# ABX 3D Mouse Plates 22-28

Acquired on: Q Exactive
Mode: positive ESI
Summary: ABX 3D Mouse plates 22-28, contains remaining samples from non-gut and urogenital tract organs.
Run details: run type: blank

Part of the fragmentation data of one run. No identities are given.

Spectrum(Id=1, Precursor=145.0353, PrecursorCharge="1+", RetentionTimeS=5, ms2={
    84.9598: 112,
    97.0078: 43,
    104.0086: 46,
    118.9677: 30,
    121.9661: 149,
    122.0193: 999,
    126.9555: 62
})

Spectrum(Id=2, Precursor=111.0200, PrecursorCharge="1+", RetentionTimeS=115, ms2={
    69.9344: 122,
    70.9422: 999,
    70.9582: 236,
    87.0040: 241,
    88.0044: 985,
    88.9525: 310,
    88.9687: 90,
    89.0022: 159,
    97.0097: 386,
    98.0075: 107
})

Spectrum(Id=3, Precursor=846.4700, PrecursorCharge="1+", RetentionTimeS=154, ms2={
    50.9198: 46,
    72.9375: 58,
    86.0967: 112,
    91.9128: 89,
    103.8846: 53,
    184.0734: 999,
    186.9906: 60,
    364.9232: 63,
    383.1668: 890
})

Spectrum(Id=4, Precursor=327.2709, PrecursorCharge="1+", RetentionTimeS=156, ms2={
    55.0548: 32,
    77.0055: 358,
    89.0594: 31,
    91.9123: 56,
    95.0160: 999,
    95.0855: 56,
    211.7503: 31,
    310.3123: 48,
    327.2726: 196
})

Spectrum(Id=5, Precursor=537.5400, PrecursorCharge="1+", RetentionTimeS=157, ms2={
    281.2958: 269,
    282.2789: 999,
    283.2825: 38,
    299.3037: 208
})

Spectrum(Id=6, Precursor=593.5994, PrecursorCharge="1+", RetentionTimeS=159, ms2={
    91.9102: 47,
    184.0733: 34,
    234.7306: 31,
    266.2790: 32,
    309.3263: 320,
    310.3094: 999,
    311.3123: 150,
    327.3351: 195
})

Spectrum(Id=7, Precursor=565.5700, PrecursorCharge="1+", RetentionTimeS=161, ms2={
    206.0648: 64,
    210.0125: 56,
    281.2945: 383,
    282.2789: 999,
    299.3048: 75,
    309.3255: 357,
    310.3100: 836,
    311.3116: 73,
    327.3362: 215,
    441.0327: 58
})

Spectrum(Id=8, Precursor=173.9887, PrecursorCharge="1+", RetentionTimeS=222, ms2={
    61.9318: 139,
    118.9675: 281,
    132.0809: 999,
    133.8353: 159
})

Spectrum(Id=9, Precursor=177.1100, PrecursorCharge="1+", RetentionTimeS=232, ms2={
    70.9617: 197,
    75.9747: 184,
    135.0925: 271,
    136.0872: 999
})

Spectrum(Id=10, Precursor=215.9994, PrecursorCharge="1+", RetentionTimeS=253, ms2={
    87.9771: 999,
    91.9109: 73,
    130.1087: 44,
    173.9883: 510
})

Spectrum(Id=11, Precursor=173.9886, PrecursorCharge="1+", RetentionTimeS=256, ms2={
    118.0651: 145,
    132.0809: 999
})

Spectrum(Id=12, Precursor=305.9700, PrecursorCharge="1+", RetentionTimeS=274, ms2={
    87.9771: 999,
    98.9196: 52,
    113.0590: 49,
    152.9651: 280,
    169.9414: 52,
    237.9819: 103
})

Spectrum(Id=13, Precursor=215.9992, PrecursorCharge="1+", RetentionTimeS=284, ms2={
    87.9771: 999,
    168.2033: 36,
    173.9887: 361,
    175.0294: 37
})

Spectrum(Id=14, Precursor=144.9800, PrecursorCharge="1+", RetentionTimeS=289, ms2={
    62.9295: 167,
    103.9556: 125,
    121.9662: 999,
    144.9822: 49
})

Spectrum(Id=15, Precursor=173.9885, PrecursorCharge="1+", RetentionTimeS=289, ms2={
    53.9359: 176,
    87.9771: 285,
    132.0811: 999
})

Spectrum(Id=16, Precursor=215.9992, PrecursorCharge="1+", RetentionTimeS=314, ms2={
    87.9771: 999,
    173.9885: 322
})

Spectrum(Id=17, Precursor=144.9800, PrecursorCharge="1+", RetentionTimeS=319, ms2={
    62.9295: 185,
    103.9556: 142,
    121.9662: 999,
    144.9822: 58
})

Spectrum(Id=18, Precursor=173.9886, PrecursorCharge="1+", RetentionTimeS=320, ms2={
    73.8947: 206,
    87.9771: 270,
    132.0807: 999,
    145.0887: 231,
    173.9897: 214
})

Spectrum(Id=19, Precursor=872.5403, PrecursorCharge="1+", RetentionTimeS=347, ms2={
    57.0705: 41,
    67.0546: 37,
    81.0698: 40,
    85.1016: 41,
    86.0965: 558,
    95.0854: 38,
    146.9819: 999,
    184.0736: 253,
    313.2734: 55,
    621.4890: 128
})

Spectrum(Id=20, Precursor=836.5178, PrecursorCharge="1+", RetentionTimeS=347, ms2={
    124.9375: 507,
    167.9799: 999,
    176.9925: 130,
    184.0736: 452,
    185.9901: 297,
    226.0222: 73,
    329.2431: 138,
    373.2127: 243,
    465.2371: 66,
    487.2234: 71
})

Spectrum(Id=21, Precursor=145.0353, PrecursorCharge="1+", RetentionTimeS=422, ms2={
    55.9349: 32,
    62.9295: 77,
    84.9598: 110,
    90.9476: 34,
    97.0077: 65,
    103.9556: 51,
    118.9674: 67,
    121.9662: 452,
    122.0193: 999,
    126.9553: 89
})

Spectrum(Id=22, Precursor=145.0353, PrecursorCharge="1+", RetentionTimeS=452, ms2={
    84.9599: 106,
    97.0076: 62,
    104.0088: 44,
    118.9674: 38,
    121.9662: 144,
    122.0192: 999,
    126.9554: 41,
    145.0356: 32
})

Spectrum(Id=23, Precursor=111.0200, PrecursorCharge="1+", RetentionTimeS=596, ms2={
    69.9344: 106,
    70.9422: 760,
    70.9583: 203,
    87.0042: 323,
    88.0044: 999,
    88.9524: 297,
    89.0020: 224,
    93.0702: 44,
    97.0096: 471,
    98.0075: 88
})

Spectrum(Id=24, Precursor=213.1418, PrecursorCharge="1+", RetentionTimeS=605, ms2={
    113.0170: 13,
    129.0478: 234,
    131.0274: 53,
    131.9298: 10,
    145.0428: 320,
    147.0222: 13,
    179.1003: 72,
    195.1313: 211,
    197.1106: 99,
    213.1418: 999
})

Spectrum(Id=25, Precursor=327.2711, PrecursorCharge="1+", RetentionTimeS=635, ms2={
    77.0057: 358,
    79.0558: 34,
    95.0160: 999,
    95.0857: 44,
    118.0326: 33,
    127.9892: 39,
    158.8321: 40,
    231.1305: 40,
    310.3091: 62,
    327.2711: 165
})

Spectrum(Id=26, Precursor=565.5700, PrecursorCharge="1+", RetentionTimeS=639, ms2={
    57.0704: 47,
    69.0699: 44,
    281.2947: 221,
    282.2790: 999,
    283.2829: 87,
    299.3055: 274,
    309.3260: 277,
    310.3095: 897,
    327.3371: 234,
    425.3208: 59
})

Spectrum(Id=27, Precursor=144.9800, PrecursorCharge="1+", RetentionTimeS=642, ms2={
    62.9295: 198,
    103.9556: 140,
    121.9662: 999,
    144.9822: 54
})

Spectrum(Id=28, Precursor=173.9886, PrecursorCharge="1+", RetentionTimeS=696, ms2={
    89.0349: 161,
    132.0809: 999,
    159.1036: 198
})

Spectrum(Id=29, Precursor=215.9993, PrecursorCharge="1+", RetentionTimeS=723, ms2={
    67.8874: 44,
    87.9771: 999,
    173.9889: 582
})

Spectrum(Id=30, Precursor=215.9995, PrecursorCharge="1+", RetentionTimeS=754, ms2={
    87.9772: 999,
    173.9888: 401
})

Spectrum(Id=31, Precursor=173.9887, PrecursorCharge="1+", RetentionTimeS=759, ms2={
    87.9772: 269,
    101.8779: 228,
    132.0810: 999,
    159.1037: 271
})

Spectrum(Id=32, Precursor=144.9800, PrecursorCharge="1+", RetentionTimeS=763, ms2={
    62.9295: 174,
    103.9556: 138,
    121.9663: 999,
    144.9823: 56
})

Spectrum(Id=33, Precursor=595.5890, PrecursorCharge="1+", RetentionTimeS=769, ms2={
    54.0349: 53,
    59.0608: 999,
    60.0562: 122,
    106.0066: 65,
    188.0271: 69,
    310.3075: 100,
    311.3117: 96,
    379.6632: 86,
    493.1980: 83
})

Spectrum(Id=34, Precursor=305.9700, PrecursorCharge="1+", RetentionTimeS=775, ms2={
    87.9771: 999,
    107.0044: 33,
    152.9649: 301,
    195.9708: 146
})

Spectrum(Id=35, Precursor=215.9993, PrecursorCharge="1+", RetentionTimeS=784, ms2={
    87.9771: 999,
    92.0423: 32,
    145.1885: 32,
    173.9883: 380,
    193.1761: 32
})

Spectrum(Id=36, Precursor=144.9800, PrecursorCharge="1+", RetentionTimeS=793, ms2={
    62.9294: 187,
    103.9555: 124,
    121.9661: 999,
    144.9821: 58
})

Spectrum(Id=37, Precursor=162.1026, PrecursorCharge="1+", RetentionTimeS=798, ms2={
    53.0258: 30,
    162.1026: 999
})

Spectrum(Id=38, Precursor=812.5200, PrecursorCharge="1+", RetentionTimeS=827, ms2={
    86.0966: 146,
    120.9659: 50,
    124.9376: 134,
    146.9819: 56,
    167.9798: 282,
    184.0734: 999,
    185.0764: 45,
    207.9979: 220,
    264.2686: 50,
    463.2198: 45
})

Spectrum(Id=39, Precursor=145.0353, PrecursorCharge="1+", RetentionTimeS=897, ms2={
    55.9349: 61,
    62.9295: 112,
    84.9599: 85,
    90.9477: 49,
    97.0077: 57,
    103.9554: 96,
    118.9672: 78,
    121.9662: 655,
    122.0193: 999,
    126.9555: 115
})

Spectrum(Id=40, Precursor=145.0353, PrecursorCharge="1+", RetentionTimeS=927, ms2={
    55.9349: 34,
    84.9599: 114,
    97.0075: 51,
    104.0086: 35,
    118.9677: 34,
    121.9661: 130,
    122.0193: 999,
    126.9556: 34
})
